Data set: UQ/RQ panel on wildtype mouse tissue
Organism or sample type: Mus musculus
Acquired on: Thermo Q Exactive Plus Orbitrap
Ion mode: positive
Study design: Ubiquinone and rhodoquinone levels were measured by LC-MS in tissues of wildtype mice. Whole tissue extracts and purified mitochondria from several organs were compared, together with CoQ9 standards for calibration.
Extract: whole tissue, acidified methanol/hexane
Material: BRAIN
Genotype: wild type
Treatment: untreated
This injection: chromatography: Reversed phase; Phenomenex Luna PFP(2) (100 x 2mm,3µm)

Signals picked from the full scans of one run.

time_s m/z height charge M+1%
40 914.641 2.8e4 - -
40 834.534 1.0e5 - -
40 768.322 8.0e4 - -
40 773.593 7.1e4 - -
40 776.323 6.4e4 - -
40 835.515 5.4e4 - -
40 877.508 2.5e4 - -
40 738.545 5.8e4 - -
40 769.267 3.7e4 - -
40 866.472 3.0e4 - -
40 906.620 5.5e4 - -
40 846.494 3.6e4 - -
40 939.648 3.4e4 - -
41 901.629 4.7e4 - -
41 913.634 4.7e4 - -
41 938.638 2.7e4 - -
41 937.650 5.4e4 - -
41 863.654 4.5e4 - -
41 853.512 3.2e4 - -
41 890.465 2.7e4 - -
41 849.610 4.6e4 1 63
41 763.601 2.9e4 - -
41 869.488 2.4e4 - -
41 862.671 6.9e4 - -
41 861.654 6.0e4 - -
41 929.629 5.7e4 - -
41 875.637 5.5e4 - -
41 930.612 3.1e4 - -
42 854.574 1.1e5 1 47
42 657.361 1.1e5 1 27
42 889.559 5.2e4 - -
42 928.581 2.9e4 - -
42 946.605 2.8e4 - -
42 831.534 1.1e5 - -
42 883.629 3.5e4 - -
42 921.613 8.3e4 1 53
42 943.590 6.5e4 1 54
42 818.582 5.9e4 - -
42 768.788 4.0e4 - -
42 966.555 2.5e4 - -
42 945.602 6.0e4 - -
42 742.547 5.7e4 - -
42 951.601 4.8e4 1 68
42 633.359 3.9e4 - -
42 679.340 3.3e4 - -
42 967.587 6.1e4 1 56
42 968.581 3.0e4 - -
42 792.797 2.6e4 - -
42 768.781 6.0e4 - -
42 773.577 4.9e4 - -
42 956.499 4.5e4 - -
42 878.472 4.2e4 - -
42 638.245 3.0e4 - -
42 769.847 2.9e4 - -
43 819.572 3.4e4 - -
43 864.513 3.4e4 - -
43 916.511 2.6e4 - -
43 931.520 6.7e4 1 72
43 857.514 4.9e4 - -
43 842.555 4.1e4 - -
43 956.487 3.6e4 - -
43 623.313 3.2e4 - -
43 763.502 2.5e4 - -
43 948.499 5.5e4 - -
43 872.522 5.3e4 1 41
43 842.526 3.8e4 - -
43 882.511 7.2e4 - -
43 906.468 4.3e4 - -
43 894.448 4.2e4 - -
43 839.519 5.5e4 - -
43 601.336 4.1e4 - -
43 811.522 3.5e4 - -
43 972.478 4.3e4 - -
43 768.319 3.9e4 - -
43 776.322 3.6e4 - -
43 886.547 2.9e4 - -
43 870.549 9.0e4 - -
43 871.530 3.7e4 - -
43 639.291 3.2e4 - -
44 899.462 2.8e4 - -
44 964.475 6.5e4 - -
44 823.518 5.0e4 - -
44 924.493 3.6e4 - -
44 942.470 3.4e4 - -
44 889.584 2.9e4 - -
44 947.502 7.7e4 - -
44 900.472 3.6e4 - -
44 966.468 2.9e4 - -
44 956.460 2.6e4 - -
44 897.477 9.8e4 1 73
44 922.478 8.2e4 - -
44 980.438 5.3e4 1 56
44 840.537 5.2e4 - -
44 988.447 4.8e4 1 56
44 850.473 4.7e4 - -
44 804.496 9.1e4 - -
44 949.516 4.7e4 1 43
44 701.410 3.4e4 - -
44 939.456 2.9e4 1 82
44 998.421 2.6e4 - -
